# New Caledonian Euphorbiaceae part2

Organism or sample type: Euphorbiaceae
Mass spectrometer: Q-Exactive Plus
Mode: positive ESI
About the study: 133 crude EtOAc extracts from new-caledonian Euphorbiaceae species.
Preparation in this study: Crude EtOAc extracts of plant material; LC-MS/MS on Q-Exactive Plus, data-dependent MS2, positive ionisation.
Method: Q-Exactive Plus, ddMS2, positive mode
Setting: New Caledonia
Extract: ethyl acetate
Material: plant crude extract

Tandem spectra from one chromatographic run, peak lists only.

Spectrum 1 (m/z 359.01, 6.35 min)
mz_values = np.array([359.0081, 343.9845, 342.9902, 315.9890, 322.0404, 314.9942, 344.9887, 313.9909, 304.0314, 270.9921])
intensity_values = np.array([100, 10, 5, 4, 2, 2, 1, 1, 1, 1])

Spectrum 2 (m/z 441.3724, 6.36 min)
mz_values = np.array([95.0860, 109.1015, 137.1325, 81.0705, 123.1170, 121.1015, 135.1169, 107.0857, 133.1012, 187.1481])
intensity_values = np.array([100, 88, 57, 53, 35, 33, 30, 28, 28, 26])

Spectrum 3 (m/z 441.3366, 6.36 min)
mz_values = np.array([95.0860, 109.1015, 137.1325, 81.0704, 123.1170, 121.1014, 135.1170, 187.1481, 133.1013, 107.0858])
intensity_values = np.array([100, 83, 75, 60, 37, 35, 31, 30, 30, 28])

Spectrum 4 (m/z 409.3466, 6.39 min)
mz_values = np.array([189.1638, 95.0860, 203.1794, 177.1639, 121.1014, 107.0859, 163.1482, 175.1482, 109.1016, 149.1326])
intensity_values = np.array([100, 96, 70, 63, 60, 60, 52, 51, 51, 50])

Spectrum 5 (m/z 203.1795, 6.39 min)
mz_values = np.array([203.1796, 133.1013, 147.1169, 119.0858, 161.1326, 105.0703, 95.0860, 109.1015, 107.0858, 121.1013])
intensity_values = np.array([100, 71, 70, 42, 42, 38, 37, 30, 18, 16])

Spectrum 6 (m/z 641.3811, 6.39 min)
mz_values = np.array([187.0365, 641.3812, 188.0399, 63.9627, 598.3944, 63.9664, 597.3921])
intensity_values = np.array([100, 27, 13, 7, 2, 2, 2])

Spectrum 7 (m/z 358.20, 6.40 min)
mz_values = np.array([343.1727, 358.1961, 195.0839, 179.0525, 139.0213, 344.1760, 153.0369, 194.0760, 162.1042, 315.1419])
intensity_values = np.array([100, 73, 18, 12, 11, 8, 5, 4, 2, 2])

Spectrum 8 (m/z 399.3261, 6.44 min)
mz_values = np.array([95.0860, 137.1325, 81.0704, 109.1015, 123.1170, 135.1169, 173.1325, 203.1792, 121.1015, 69.0705])
intensity_values = np.array([100, 99, 68, 46, 42, 17, 17, 15, 15, 15])

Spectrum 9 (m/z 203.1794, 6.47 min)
mz_values = np.array([203.1795, 147.1169, 133.1013, 119.0858, 95.0860, 105.0702, 161.1326, 109.1015, 121.1014, 107.0858])
intensity_values = np.array([100, 80, 74, 49, 45, 41, 40, 30, 27, 21])

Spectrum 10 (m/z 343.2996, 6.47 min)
mz_values = np.array([95.0860, 109.1015, 81.0704, 123.1169, 163.1481, 121.1014, 135.1170, 107.0859, 189.1638, 119.0857])
intensity_values = np.array([100, 92, 77, 69, 69, 65, 62, 58, 45, 34])

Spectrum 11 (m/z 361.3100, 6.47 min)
mz_values = np.array([109.1015, 95.0859, 121.1014, 149.1325, 123.1170, 107.0859, 135.1168, 175.1482, 81.0704, 163.1482])
intensity_values = np.array([100, 88, 68, 55, 52, 50, 47, 44, 44, 41])

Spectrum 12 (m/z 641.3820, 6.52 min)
mz_values = np.array([641.3821, 187.0370, 597.3930, 598.4028, 188.0401, 477.3371, 89.0602, 289.1539, 167.8979])
intensity_values = np.array([100, 82, 32, 4, 3, 2, 2, 2, 1])

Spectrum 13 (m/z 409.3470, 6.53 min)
mz_values = np.array([95.0861, 189.1640, 203.1796, 107.0860, 109.1016, 177.1641, 149.1327, 121.1015, 163.1483, 81.0705])
intensity_values = np.array([100, 94, 63, 62, 59, 58, 56, 56, 48, 47])

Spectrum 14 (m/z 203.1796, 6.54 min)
mz_values = np.array([203.1794, 147.1168, 133.1013, 119.0857, 161.1324, 95.0859, 105.0702, 109.1014, 107.0858, 121.1012])
intensity_values = np.array([100, 64, 63, 40, 34, 30, 29, 24, 19, 16])

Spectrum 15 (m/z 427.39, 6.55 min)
mz_values = np.array([324.3258, 95.0859, 325.3289, 109.1015, 121.1014, 107.0857, 81.0704, 163.1481, 149.1325, 135.1168])
intensity_values = np.array([100, 13, 13, 8, 7, 7, 6, 5, 5, 5])

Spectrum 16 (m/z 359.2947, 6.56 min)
mz_values = np.array([109.1015, 95.0860, 121.1014, 127.1119, 107.0859, 133.1014, 135.1170, 229.1952, 189.1637, 81.0705])
intensity_values = np.array([100, 69, 45, 44, 37, 36, 30, 29, 27, 24])

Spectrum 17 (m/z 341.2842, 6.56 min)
mz_values = np.array([95.0860, 121.1014, 107.0859, 189.1639, 109.1015, 135.1170, 133.1014, 119.0858, 147.1168, 203.1796])
intensity_values = np.array([100, 81, 69, 64, 61, 42, 42, 40, 37, 34])

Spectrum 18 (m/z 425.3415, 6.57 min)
mz_values = np.array([95.0860, 107.0859, 109.1015, 121.1014, 175.1481, 189.1637, 135.1169, 133.1013, 119.0857, 149.1325])
intensity_values = np.array([100, 76, 76, 76, 69, 54, 50, 44, 43, 41])

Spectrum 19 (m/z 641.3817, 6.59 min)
mz_values = np.array([641.3820, 187.0368, 597.3896, 477.3347, 89.0604, 502.7672, 100.0821])
intensity_values = np.array([100, 75, 12, 9, 3, 2, 2])

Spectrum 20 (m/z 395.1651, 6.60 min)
mz_values = np.array([98.0969, 395.1656, 311.1172, 182.1539, 64.0817, 95.0858, 161.1323, 133.1016, 312.1195, 96.0810])
intensity_values = np.array([100, 52, 49, 16, 12, 5, 5, 2, 2, 2])

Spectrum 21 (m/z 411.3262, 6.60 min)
mz_values = np.array([189.1639, 121.1015, 83.0861, 107.0860, 119.0859, 175.1483, 95.0860, 177.1639, 133.1014, 135.1170])
intensity_values = np.array([100, 78, 69, 60, 58, 54, 52, 43, 38, 37])

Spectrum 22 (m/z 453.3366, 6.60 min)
mz_values = np.array([221.1539, 107.0859, 95.0859, 453.3380, 203.1794, 203.1437, 175.1483, 121.1016, 149.1326, 119.0860])
intensity_values = np.array([100, 70, 49, 48, 44, 38, 35, 33, 33, 29])

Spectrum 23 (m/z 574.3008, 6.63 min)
mz_values = np.array([263.1279, 264.1313, 235.1330, 217.1226, 163.0755, 175.0755, 236.1358, 137.0602, 245.1166, 193.0495])
intensity_values = np.array([100, 25, 21, 8, 6, 4, 4, 4, 3, 3])

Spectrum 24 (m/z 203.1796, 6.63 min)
mz_values = np.array([203.1797, 147.1170, 133.1014, 119.0859, 105.0704, 95.0861, 161.1327, 109.1016, 121.1015, 107.0860])
intensity_values = np.array([100, 66, 57, 39, 35, 35, 33, 26, 22, 16])

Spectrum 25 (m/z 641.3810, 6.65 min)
mz_values = np.array([641.3812, 187.0367, 477.3296, 89.0604, 597.3875, 478.3369, 382.9492, 215.7736, 55.0187, 66.0006])
intensity_values = np.array([100, 65, 14, 4, 3, 2, 2, 2, 2, 1])

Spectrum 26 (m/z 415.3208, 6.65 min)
mz_values = np.array([191.1432, 95.0861, 135.1170, 121.1014, 173.1326, 109.1015, 149.1325, 177.1275, 107.0859, 159.1169])
intensity_values = np.array([100, 89, 80, 71, 70, 63, 62, 61, 52, 51])

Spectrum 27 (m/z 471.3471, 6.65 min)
mz_values = np.array([425.3414, 205.1587, 201.1638, 329.2473, 187.1482, 407.3313, 355.2635, 426.3452, 95.0860, 121.1013])
intensity_values = np.array([100, 45, 44, 32, 29, 21, 19, 18, 17, 16])

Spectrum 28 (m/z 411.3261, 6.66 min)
mz_values = np.array([189.1640, 121.1015, 95.0860, 83.0862, 107.0860, 119.0859, 175.1484, 133.1013, 109.1016, 177.1638])
intensity_values = np.array([100, 89, 70, 66, 61, 60, 56, 44, 41, 39])

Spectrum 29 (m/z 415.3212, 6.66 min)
mz_values = np.array([95.0861, 191.1432, 121.1015, 135.1171, 173.1327, 109.1016, 177.1277, 149.1327, 107.0860, 147.1170])
intensity_values = np.array([100, 96, 75, 74, 73, 63, 60, 59, 53, 53])

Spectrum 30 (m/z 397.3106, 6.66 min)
mz_values = np.array([191.1432, 159.1170, 173.1327, 147.1170, 121.1015, 95.0860, 145.1014, 107.0860, 119.0858, 189.1640])
intensity_values = np.array([100, 79, 64, 60, 45, 42, 42, 42, 39, 39])

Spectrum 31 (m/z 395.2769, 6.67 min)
mz_values = np.array([98.0968, 225.1458, 311.1171, 395.2755, 64.0038, 182.1539, 193.1197, 57.0705, 95.0859, 147.1165])
intensity_values = np.array([100, 82, 54, 27, 19, 17, 9, 5, 3, 3])

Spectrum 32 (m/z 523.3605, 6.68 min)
mz_values = np.array([463.3387, 523.3600, 63.9154, 445.3285, 464.3429, 385.2931, 446.3291, 403.3055, 421.3197, 400.0039])
intensity_values = np.array([100, 71, 34, 15, 15, 3, 3, 3, 2, 2])

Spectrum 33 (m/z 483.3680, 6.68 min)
mz_values = np.array([95.0859, 81.0703, 67.0548, 109.1013, 69.0705, 83.0860, 121.1012, 123.1168, 97.1014, 135.1168])
intensity_values = np.array([100, 96, 58, 56, 31, 29, 26, 23, 21, 21])

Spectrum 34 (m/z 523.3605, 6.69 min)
mz_values = np.array([463.3385, 523.3604, 464.3419, 445.3287, 63.9124, 446.3325, 403.3059, 404.3082, 63.9088, 465.3457])
intensity_values = np.array([100, 73, 66, 20, 19, 13, 6, 6, 4, 3])

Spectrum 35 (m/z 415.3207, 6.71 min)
mz_values = np.array([191.1430, 95.0859, 135.1168, 173.1324, 177.1272, 121.1013, 149.1325, 109.1014, 159.1167, 107.0859])
intensity_values = np.array([100, 98, 84, 77, 67, 65, 61, 60, 58, 58])

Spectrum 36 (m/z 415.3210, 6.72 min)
mz_values = np.array([191.1431, 95.0860, 135.1169, 173.1326, 121.1014, 149.1326, 147.1169, 109.1016, 177.1274, 133.1014])
intensity_values = np.array([100, 93, 78, 68, 65, 60, 57, 55, 55, 51])

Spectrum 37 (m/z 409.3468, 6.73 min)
mz_values = np.array([95.0860, 149.1324, 163.1481, 107.0859, 81.0704, 121.1014, 109.1014, 187.1481, 135.1168, 147.1169])
intensity_values = np.array([100, 71, 63, 59, 58, 55, 51, 47, 45, 43])

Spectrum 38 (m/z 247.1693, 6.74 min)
mz_values = np.array([201.1637, 133.1012, 159.1167, 177.0910, 119.0856, 145.1012, 107.0859, 95.0860, 173.1323, 121.1014])
intensity_values = np.array([100, 62, 42, 41, 38, 37, 27, 26, 21, 16])

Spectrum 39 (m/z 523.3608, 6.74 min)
mz_values = np.array([463.3382, 523.3609, 63.9179, 63.9142, 445.3294, 206.2089, 89.0596, 180.9993, 136.8570])
intensity_values = np.array([100, 79, 61, 49, 13, 7, 6, 6, 5])

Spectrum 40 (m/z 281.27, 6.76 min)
mz_values = np.array([95.0859, 81.0704, 69.0705, 83.0860, 109.1014, 97.1015, 67.0548, 57.0706, 55.0549, 123.1170])
intensity_values = np.array([100, 91, 76, 72, 62, 52, 50, 33, 31, 30])

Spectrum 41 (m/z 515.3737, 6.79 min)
mz_values = np.array([189.1638, 469.3677, 201.1638, 203.1795, 205.1590, 135.1170, 373.2740, 187.1482, 119.0858, 133.1014])
intensity_values = np.array([100, 92, 70, 44, 38, 35, 32, 31, 29, 29])

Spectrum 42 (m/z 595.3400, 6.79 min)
mz_values = np.array([529.2830, 511.2724, 531.2987, 495.2409, 480.2163, 496.2476, 530.2862, 512.2745, 513.2849, 63.9231])
intensity_values = np.array([100, 93, 52, 43, 26, 25, 18, 14, 9, 7])

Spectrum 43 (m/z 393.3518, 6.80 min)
mz_values = np.array([393.3520, 95.0861, 269.2266, 109.1016, 81.0705, 123.1172, 137.1327, 69.0706, 241.1953, 213.1640])
intensity_values = np.array([100, 87, 67, 64, 58, 53, 41, 40, 36, 34])

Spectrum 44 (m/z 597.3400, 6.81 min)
mz_values = np.array([531.2792, 513.2682, 530.2853, 512.2761, 533.2943, 497.2405, 532.2947, 496.2418, 498.2440, 482.2140])
intensity_values = np.array([100, 94, 47, 47, 45, 44, 33, 28, 23, 21])

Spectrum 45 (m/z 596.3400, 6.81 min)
mz_values = np.array([529.2829, 511.2717, 531.2921, 530.2861, 512.2752, 495.2403, 496.2460, 513.2684, 480.2167, 532.3020])
intensity_values = np.array([100, 89, 72, 57, 53, 48, 41, 40, 25, 24])

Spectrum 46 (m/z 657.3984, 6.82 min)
mz_values = np.array([597.3770, 657.3942, 63.9379, 579.3634, 63.9416, 403.3148, 598.3768, 463.3387, 597.2883, 177.0551])
intensity_values = np.array([100, 47, 22, 20, 17, 16, 16, 14, 4, 4])

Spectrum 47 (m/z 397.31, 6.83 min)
mz_values = np.array([137.0962, 123.0807, 95.0860, 109.1015, 173.1326, 147.1169, 159.1169, 121.1015, 119.0858, 107.0859])
intensity_values = np.array([100, 30, 28, 28, 25, 24, 24, 22, 21, 21])

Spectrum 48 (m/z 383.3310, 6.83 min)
mz_values = np.array([137.1328, 95.0862, 81.0706, 109.1017, 123.1172, 135.1172, 121.1016, 149.1328, 107.0861, 187.1486])
intensity_values = np.array([100, 66, 51, 36, 31, 15, 14, 13, 11, 11])

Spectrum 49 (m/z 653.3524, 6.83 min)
mz_values = np.array([251.1259, 365.1944, 311.1471, 197.0790, 479.2635, 425.2151, 137.0577, 366.1968, 177.0551, 312.1516])
intensity_values = np.array([100, 78, 48, 21, 16, 14, 10, 7, 5, 3])

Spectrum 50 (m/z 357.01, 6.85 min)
mz_values = np.array([357.0108, 341.9874, 340.9934, 342.9906, 63.9237, 268.9950, 313.9949, 324.9841])
intensity_values = np.array([100, 38, 6, 3, 2, 2, 1, 1])

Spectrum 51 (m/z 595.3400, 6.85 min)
mz_values = np.array([529.2825, 511.2716, 531.2983, 495.2401, 496.2468, 480.2158, 530.2866, 63.9677, 512.2759, 532.2983])
intensity_values = np.array([100, 72, 47, 36, 24, 24, 15, 12, 11, 7])

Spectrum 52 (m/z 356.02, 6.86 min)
mz_values = np.array([339.9898, 356.0166, 341.9869, 340.9932, 266.9983, 311.9943, 322.9871, 268.9945, 320.0436, 313.9930])
intensity_values = np.array([100, 83, 50, 28, 4, 3, 2, 2, 2, 2])

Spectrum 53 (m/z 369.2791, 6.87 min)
mz_values = np.array([95.0860, 123.1171, 369.2787, 351.2681, 323.2736, 81.0705, 109.1016, 137.1325, 135.1172, 107.0862])
intensity_values = np.array([100, 94, 90, 90, 89, 86, 61, 59, 53, 49])

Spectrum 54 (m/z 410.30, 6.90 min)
mz_values = np.array([225.1457, 226.1492, 410.2956, 207.1352, 95.0858, 107.0858, 109.1014, 177.1635, 121.1014, 205.1587])
intensity_values = np.array([100, 22, 13, 12, 6, 4, 4, 4, 3, 3])

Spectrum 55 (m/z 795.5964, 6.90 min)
mz_values = np.array([409.2924, 225.1461, 410.2960, 207.1356, 226.1494])
intensity_values = np.array([100, 89, 11, 10, 5])

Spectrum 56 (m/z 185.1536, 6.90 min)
mz_values = np.array([83.0861, 69.0705, 111.0807, 95.0860, 55.0550, 97.1016, 109.1015, 111.1171, 57.0706, 107.0859])
intensity_values = np.array([100, 93, 61, 38, 30, 28, 27, 23, 22, 21])

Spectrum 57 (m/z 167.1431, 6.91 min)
mz_values = np.array([111.0808, 95.0860, 69.0706, 109.1015, 167.1431, 83.0861, 107.0859, 97.1016, 149.1326, 55.0550])
intensity_values = np.array([100, 87, 75, 74, 72, 69, 58, 52, 44, 40])

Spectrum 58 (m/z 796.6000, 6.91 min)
mz_values = np.array([225.1461, 409.2925, 410.2960, 226.1495, 207.1355, 411.2980, 208.1390])
intensity_values = np.array([100, 99, 34, 16, 12, 3, 2])

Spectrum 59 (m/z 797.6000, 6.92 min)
mz_values = np.array([225.1461, 410.2960, 409.2925, 226.1494, 411.2992, 207.1358, 227.1519, 208.1393])
intensity_values = np.array([100, 76, 69, 39, 17, 11, 5, 5])

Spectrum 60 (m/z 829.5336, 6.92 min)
mz_values = np.array([203.0210, 241.0728, 231.0523, 259.0835, 257.0664, 213.0416, 189.0055, 187.0261, 229.0368, 333.1204])
intensity_values = np.array([100, 97, 81, 77, 63, 47, 34, 28, 21, 20])

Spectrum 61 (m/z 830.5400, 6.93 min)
mz_values = np.array([203.0215, 241.0732, 231.0526, 259.0850, 257.0681, 213.0421, 189.0060, 187.0264, 229.0370, 242.0789])
intensity_values = np.array([100, 84, 83, 69, 68, 47, 33, 26, 24, 24])

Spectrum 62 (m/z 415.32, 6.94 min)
mz_values = np.array([135.1169, 95.0860, 109.1016, 121.1015, 107.0860, 83.0862, 147.1167, 69.0707, 195.1382, 177.1288])
intensity_values = np.array([100, 97, 85, 68, 62, 59, 55, 47, 44, 42])

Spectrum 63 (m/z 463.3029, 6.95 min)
mz_values = np.array([403.2818, 404.2868, 463.3020, 403.2299, 83.0106, 59.0497, 110.9611, 60.9497])
intensity_values = np.array([100, 17, 11, 4, 3, 2, 2, 2])

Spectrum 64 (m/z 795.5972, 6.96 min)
mz_values = np.array([409.2925, 225.1460, 410.2968, 207.1357, 226.1508, 538.7253, 389.1210, 190.8741])
intensity_values = np.array([100, 94, 11, 10, 5, 2, 1, 1])

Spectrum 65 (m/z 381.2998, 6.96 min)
mz_values = np.array([95.0860, 109.1015, 81.0704, 69.0705, 107.0858, 121.1013, 123.1170, 83.0860, 97.1016, 135.1169])
intensity_values = np.array([100, 75, 75, 70, 57, 53, 46, 44, 44, 40])

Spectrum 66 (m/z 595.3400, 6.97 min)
mz_values = np.array([467.2824, 465.2662, 294.0758, 449.2346, 262.0855, 531.2985, 451.2504, 280.0964, 450.2422, 511.2703])
intensity_values = np.array([100, 66, 44, 28, 27, 25, 24, 20, 19, 17])

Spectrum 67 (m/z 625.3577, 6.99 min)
mz_values = np.array([251.1259, 379.2101, 269.1364, 265.1416, 383.2051, 365.1945, 493.2787, 155.0682, 63.9260, 137.0577])
intensity_values = np.array([100, 90, 88, 87, 54, 32, 21, 18, 16, 10])

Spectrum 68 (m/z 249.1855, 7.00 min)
mz_values = np.array([203.1800, 133.1016, 147.1173, 119.0861, 95.0862, 107.0861, 109.1017, 121.1016, 204.1836, 161.1328])
intensity_values = np.array([100, 25, 21, 17, 16, 14, 13, 12, 10, 9])

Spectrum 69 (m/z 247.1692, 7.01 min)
mz_values = np.array([201.1638, 133.1013, 177.0910, 159.1169, 119.0857, 145.1012, 107.0859, 95.0860, 173.1325, 131.0858])
intensity_values = np.array([100, 53, 37, 34, 33, 28, 20, 18, 17, 13])

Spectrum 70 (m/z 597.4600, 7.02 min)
mz_values = np.array([89.0605, 469.2800, 451.2328, 133.0865, 296.0723, 467.2659, 453.2479, 264.0815, 452.2378, 64.0419])
intensity_values = np.array([100, 60, 41, 27, 24, 21, 17, 16, 15, 14])

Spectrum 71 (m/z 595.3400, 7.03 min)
mz_values = np.array([467.2824, 449.2353, 294.0758, 465.2678, 262.0853, 451.2506, 280.0964, 450.2412, 468.2845, 447.2191])
intensity_values = np.array([100, 70, 42, 35, 31, 23, 19, 17, 16, 15])

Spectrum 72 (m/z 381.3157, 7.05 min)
mz_values = np.array([95.0860, 121.1014, 161.1324, 107.0860, 109.1015, 135.1170, 81.0705, 175.1483, 147.1168, 149.1325])
intensity_values = np.array([100, 70, 67, 64, 63, 58, 57, 55, 49, 48])

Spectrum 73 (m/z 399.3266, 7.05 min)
mz_values = np.array([95.0860, 109.1015, 121.1015, 107.0859, 81.0704, 147.1172, 119.0859, 175.1483, 149.1324, 177.1643])
intensity_values = np.array([100, 90, 65, 54, 47, 43, 40, 40, 39, 37])

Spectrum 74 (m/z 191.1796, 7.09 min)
mz_values = np.array([191.1794, 121.1014, 135.1169, 95.0860, 107.0858, 109.1015, 69.0705, 149.1326, 93.0704, 83.0861])
intensity_values = np.array([100, 83, 79, 75, 47, 44, 27, 25, 25, 17])

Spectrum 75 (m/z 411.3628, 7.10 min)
mz_values = np.array([95.0860, 163.1481, 121.1014, 107.0859, 109.1015, 149.1325, 189.1639, 81.0704, 135.1169, 175.1483])
intensity_values = np.array([100, 76, 61, 60, 50, 42, 40, 38, 37, 29])

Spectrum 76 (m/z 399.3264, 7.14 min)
mz_values = np.array([95.0859, 109.1015, 177.1637, 121.1014, 107.0858, 135.1169, 203.1431, 81.0704, 133.1012, 147.1169])
intensity_values = np.array([100, 81, 74, 73, 49, 42, 42, 38, 34, 33])

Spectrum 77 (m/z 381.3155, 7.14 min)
mz_values = np.array([95.0859, 121.1013, 109.1014, 107.0858, 133.1012, 203.1793, 135.1168, 147.1168, 81.0704, 161.1323])
intensity_values = np.array([100, 74, 65, 63, 53, 53, 49, 47, 42, 39])

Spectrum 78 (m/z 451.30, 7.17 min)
mz_values = np.array([267.1563, 207.1351, 83.0108, 189.1634, 268.1598, 89.0601, 271.1284, 95.0858, 107.0857, 69.0704])
intensity_values = np.array([100, 34, 23, 5, 5, 4, 4, 4, 4, 4])

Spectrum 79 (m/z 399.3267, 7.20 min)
mz_values = np.array([95.0860, 109.1015, 177.1637, 121.1014, 107.0859, 135.1171, 147.1167, 203.1432, 149.1323, 133.1012])
intensity_values = np.array([100, 75, 63, 61, 47, 37, 34, 33, 33, 29])

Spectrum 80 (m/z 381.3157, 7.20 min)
mz_values = np.array([95.0860, 109.1014, 121.1014, 107.0858, 147.1168, 135.1169, 133.1013, 81.0704, 203.1795, 119.0857])
intensity_values = np.array([100, 70, 67, 63, 49, 48, 45, 44, 43, 41])

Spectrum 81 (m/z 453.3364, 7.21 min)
mz_values = np.array([95.0860, 189.1638, 109.1014, 119.0857, 121.1013, 107.0859, 175.1482, 81.0704, 201.1639, 159.1168])
intensity_values = np.array([100, 91, 75, 75, 74, 72, 61, 58, 55, 55])

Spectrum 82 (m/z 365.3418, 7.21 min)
mz_values = np.array([69.0705, 83.0861, 97.1016, 95.0860, 81.0704, 57.0706, 71.0862, 55.0550, 67.0549, 109.1015])
intensity_values = np.array([100, 83, 71, 57, 56, 56, 46, 42, 30, 30])

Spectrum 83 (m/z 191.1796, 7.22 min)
mz_values = np.array([191.1797, 121.1016, 135.1171, 95.0861, 107.0860, 109.1017, 69.0706, 93.0705, 149.1327, 63.9719])
intensity_values = np.array([100, 90, 85, 78, 57, 49, 34, 30, 22, 17])

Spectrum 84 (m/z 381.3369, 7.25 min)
mz_values = np.array([95.0861, 81.0705, 109.1016, 67.0549, 69.0706, 121.1015, 123.1171, 83.0861, 97.1017, 135.1171])
intensity_values = np.array([100, 86, 65, 48, 35, 31, 30, 28, 26, 25])

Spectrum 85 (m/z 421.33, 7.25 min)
mz_values = np.array([421.3292, 201.1640, 215.1797, 135.1171, 173.1328, 109.1017, 95.0860, 133.1014, 159.1169, 121.1016])
intensity_values = np.array([100, 91, 65, 14, 14, 12, 11, 11, 11, 11])

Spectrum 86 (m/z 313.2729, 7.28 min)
mz_values = np.array([57.0705, 71.0860, 85.1015, 95.0858, 57.0341, 83.0859, 81.0702, 109.1012, 67.0547, 69.0704])
intensity_values = np.array([100, 74, 45, 35, 27, 22, 22, 20, 17, 14])

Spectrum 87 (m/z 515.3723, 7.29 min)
mz_values = np.array([189.1634, 469.3672, 201.1634, 203.1791, 135.1168, 205.1585, 187.1478, 119.0855, 147.1166, 373.2736])
intensity_values = np.array([100, 99, 76, 46, 40, 38, 36, 35, 34, 33])

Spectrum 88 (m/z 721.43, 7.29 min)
mz_values = np.array([721.4254, 442.2394, 441.2359, 371.2024, 370.1984, 443.2434, 94.0270, 163.0481, 302.1805, 664.3657])
intensity_values = np.array([100, 53, 32, 17, 14, 11, 6, 5, 2, 2])

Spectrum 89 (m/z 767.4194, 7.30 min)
mz_values = np.array([251.1253, 365.1935, 311.1465, 479.2613, 197.0783, 425.2145, 137.0575, 366.1959, 593.3296, 539.2817])
intensity_values = np.array([100, 97, 34, 26, 16, 16, 9, 7, 4, 4])

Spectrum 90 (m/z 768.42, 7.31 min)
mz_values = np.array([251.1253, 365.1934, 311.1463, 366.1969, 479.2618, 197.0785, 252.1288, 425.2147, 137.0572, 480.2646])
intensity_values = np.array([100, 91, 32, 27, 23, 18, 17, 14, 9, 9])

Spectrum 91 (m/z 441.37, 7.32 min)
mz_values = np.array([95.0860, 121.1014, 109.1015, 203.1796, 135.1169, 133.1013, 107.0859, 147.1169, 119.0858, 99.0808])
intensity_values = np.array([100, 82, 80, 72, 69, 68, 66, 62, 56, 51])

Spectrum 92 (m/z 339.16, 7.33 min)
mz_values = np.array([191.0012, 176.9855, 187.0062, 172.9906, 159.0114, 205.0165, 171.0116, 227.0369, 189.0058, 169.0317])
intensity_values = np.array([100, 54, 39, 27, 23, 22, 20, 20, 19, 19])

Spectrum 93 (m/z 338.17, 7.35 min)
mz_values = np.array([189.0056, 174.9900, 185.0108, 170.9951, 191.0007, 203.0210, 169.0159, 157.0159, 225.0417, 171.0314])
intensity_values = np.array([100, 57, 43, 33, 30, 23, 22, 22, 19, 18])

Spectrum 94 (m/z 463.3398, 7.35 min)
mz_values = np.array([463.3407, 95.0860, 89.0602, 121.1017, 69.0705, 81.0704, 109.1015, 83.0863, 133.1015, 67.0549])
intensity_values = np.array([100, 4, 4, 3, 3, 3, 3, 3, 3, 3])

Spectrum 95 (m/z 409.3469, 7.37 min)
mz_values = np.array([95.0860, 203.1796, 109.1015, 135.0806, 107.0859, 121.1014, 163.1482, 149.1325, 175.1481, 189.1637])
intensity_values = np.array([100, 95, 63, 60, 56, 56, 52, 50, 47, 46])

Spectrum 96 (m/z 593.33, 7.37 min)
mz_values = np.array([463.2526, 465.2693, 448.2279, 447.2210, 449.2365, 279.0898, 529.2850, 245.0478, 461.2373, 445.2064])
intensity_values = np.array([100, 92, 88, 88, 46, 39, 33, 31, 23, 22])

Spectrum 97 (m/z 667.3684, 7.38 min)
mz_values = np.array([251.1252, 379.2088, 265.1410, 365.1932, 311.1462, 197.0785, 425.2145, 493.2773, 137.0572, 479.2589])
intensity_values = np.array([100, 64, 63, 58, 49, 31, 19, 16, 11, 6])

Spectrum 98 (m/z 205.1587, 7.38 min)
mz_values = np.array([163.1117, 205.1588, 107.0859, 121.1013, 149.0961, 119.0857, 187.1480, 145.1012, 161.1324, 163.1479])
intensity_values = np.array([100, 23, 23, 19, 13, 12, 10, 10, 10, 9])

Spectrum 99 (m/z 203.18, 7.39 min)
mz_values = np.array([203.1796, 133.1013, 147.1169, 119.0858, 95.0860, 109.1016, 161.1326, 105.0703, 107.0860, 121.1014])
intensity_values = np.array([100, 76, 66, 52, 45, 37, 35, 28, 23, 18])

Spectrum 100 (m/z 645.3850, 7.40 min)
mz_values = np.array([97.0662, 69.0712, 55.0192, 129.0925, 115.0770, 98.0697, 89.0609, 177.0569])
intensity_values = np.array([100, 20, 16, 15, 12, 3, 2, 1])

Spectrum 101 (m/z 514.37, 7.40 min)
mz_values = np.array([189.1658, 119.0870, 95.0870, 135.1183, 175.1500, 147.1184, 107.0870, 121.1027, 133.1027, 109.1027])
intensity_values = np.array([100, 79, 72, 71, 70, 67, 55, 55, 52, 48])

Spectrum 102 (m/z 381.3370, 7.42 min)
mz_values = np.array([81.0706, 95.0861, 109.1017, 67.0550, 69.0706, 83.0862, 123.1173, 97.1018, 121.1016, 135.1170])
intensity_values = np.array([100, 99, 57, 55, 38, 34, 29, 26, 25, 24])

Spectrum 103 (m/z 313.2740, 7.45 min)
mz_values = np.array([57.0705, 71.0861, 85.1016, 95.0858, 57.0342, 81.0703, 109.1013, 83.0860, 69.0705, 67.0548])
intensity_values = np.array([100, 69, 43, 38, 30, 25, 21, 19, 16, 13])

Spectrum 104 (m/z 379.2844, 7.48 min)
mz_values = np.array([81.0704, 95.0860, 67.0549, 109.1015, 69.0705, 93.0703, 123.1170, 107.0858, 55.0550, 83.0860])
intensity_values = np.array([100, 98, 74, 42, 25, 22, 20, 20, 19, 19])

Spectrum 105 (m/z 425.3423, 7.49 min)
mz_values = np.array([95.0861, 109.1016, 121.1016, 107.0860, 205.1588, 187.1483, 201.1640, 135.1171, 81.0705, 161.1327])
intensity_values = np.array([100, 81, 66, 61, 56, 55, 54, 53, 46, 44])

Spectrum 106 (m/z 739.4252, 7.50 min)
mz_values = np.array([251.1254, 365.1935, 379.2091, 265.1411, 269.1359, 383.2043, 493.2774, 497.2704, 137.0574, 155.0677])
intensity_values = np.array([100, 67, 62, 53, 52, 39, 21, 13, 9, 8])

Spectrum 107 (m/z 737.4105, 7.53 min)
mz_values = np.array([251.1261, 365.1944, 379.2104, 265.1418, 267.1210, 381.1898, 64.0951, 493.2788, 153.0528, 137.0576])
intensity_values = np.array([100, 62, 50, 48, 41, 20, 15, 13, 13, 9])

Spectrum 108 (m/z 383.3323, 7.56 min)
mz_values = np.array([95.0863, 109.1019, 121.1018, 149.1330, 383.3324, 123.1174, 81.0707, 107.0862, 135.1173, 163.1488])
intensity_values = np.array([100, 92, 70, 64, 63, 57, 56, 52, 45, 42])

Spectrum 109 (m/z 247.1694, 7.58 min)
mz_values = np.array([201.1638, 133.1013, 177.0910, 119.0858, 159.1169, 145.1012, 107.0859, 95.0860, 173.1326, 131.0857])
intensity_values = np.array([100, 51, 43, 37, 35, 28, 26, 20, 19, 14])

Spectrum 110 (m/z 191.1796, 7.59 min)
mz_values = np.array([191.1796, 121.1014, 95.0860, 135.1169, 107.0859, 109.1015, 69.0705, 93.0703, 149.1327, 83.0860])
intensity_values = np.array([100, 75, 70, 60, 41, 37, 26, 20, 17, 14])

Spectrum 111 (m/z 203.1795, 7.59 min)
mz_values = np.array([203.1795, 147.1168, 133.1012, 119.0857, 161.1325, 95.0859, 105.0702, 109.1015, 107.0859, 57.0706])
intensity_values = np.array([100, 100, 75, 60, 49, 35, 30, 26, 17, 16])

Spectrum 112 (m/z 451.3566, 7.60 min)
mz_values = np.array([163.1482, 95.0860, 149.1326, 107.0859, 121.1016, 135.1170, 255.2105, 81.0704, 159.1167, 215.1793])
intensity_values = np.array([100, 93, 93, 82, 73, 73, 55, 53, 53, 50])

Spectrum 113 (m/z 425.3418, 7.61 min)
mz_values = np.array([95.0859, 121.1013, 161.1324, 109.1014, 179.1431, 135.1169, 107.0859, 119.0857, 137.0960, 147.1166])
intensity_values = np.array([100, 81, 80, 67, 65, 62, 59, 53, 44, 44])

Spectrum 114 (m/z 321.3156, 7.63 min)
mz_values = np.array([69.0705, 83.0860, 95.0860, 81.0704, 97.1016, 109.1015, 57.0706, 55.0550, 67.0549, 135.1169])
intensity_values = np.array([100, 80, 79, 70, 68, 49, 41, 39, 36, 31])

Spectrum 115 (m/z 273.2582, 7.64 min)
mz_values = np.array([95.0861, 109.1017, 81.0706, 149.1328, 163.1484, 107.0861, 123.1172, 121.1016, 135.1172, 273.2581])
intensity_values = np.array([100, 78, 75, 69, 57, 55, 41, 40, 39, 35])

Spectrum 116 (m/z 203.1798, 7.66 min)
mz_values = np.array([203.1796, 147.1170, 95.0861, 107.0860, 121.1015, 109.1016, 133.1014, 81.0705, 93.0704, 119.0859])
intensity_values = np.array([100, 52, 48, 41, 37, 33, 28, 26, 21, 16])

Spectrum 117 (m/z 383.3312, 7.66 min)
mz_values = np.array([95.0860, 109.1015, 149.1326, 121.1014, 135.1170, 107.0859, 123.1171, 81.0705, 191.1795, 383.3306])
intensity_values = np.array([100, 97, 71, 68, 63, 56, 52, 39, 39, 34])

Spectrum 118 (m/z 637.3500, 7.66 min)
mz_values = np.array([571.2932, 553.2824, 537.2513, 522.2277, 573.3084, 538.2583, 555.2518, 572.2960, 554.2871, 536.2443])
intensity_values = np.array([100, 85, 65, 55, 52, 48, 20, 16, 12, 12])
